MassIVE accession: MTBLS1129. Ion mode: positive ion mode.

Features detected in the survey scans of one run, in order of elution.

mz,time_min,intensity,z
571.951,4.04,2.5e4,-
730.188,4.04,2.4e4,-
598.960,4.04,2.1e4,-
724.442,4.04,2.1e4,-
719.917,4.04,2.0e4,1
968.220,4.04,2.0e4,3
583.358,4.04,1.8e4,-
572.149,4.04,1.6e4,-
970.569,4.04,1.6e4,-
587.937,4.04,1.5e4,-
255.945,4.04,1.4e4,-
594.778,4.04,6.6e4,-
733.955,4.04,5.9e4,-
585.973,4.04,5.7e4,-
591.562,4.04,5.6e4,-
583.159,4.04,4.6e4,-
582.367,4.04,4.5e4,-
595.767,4.04,4.2e4,-
575.157,4.04,3.8e4,-
722.698,4.04,3.7e4,2
588.352,4.04,3.2e4,-
575.355,4.04,2.9e4,-
981.575,4.04,2.8e4,-
732.173,4.04,2.8e4,-
743.432,4.04,2.7e4,2
607.763,4.04,2.5e4,-
714.436,4.04,2.5e4,-
599.151,4.04,2.2e4,-
730.924,4.04,2.1e4,-
741.681,4.04,2.0e4,2
730.675,4.04,1.9e4,2
734.932,4.04,1.6e4,-
731.918,4.04,1.5e4,-
735.446,4.04,1.4e4,-
723.942,4.04,1.4e4,-
740.694,4.05,7.1e4,-
591.763,4.05,6.7e4,-
591.174,4.05,6.1e4,-
591.964,4.05,5.5e4,-
583.960,4.05,5.0e4,-
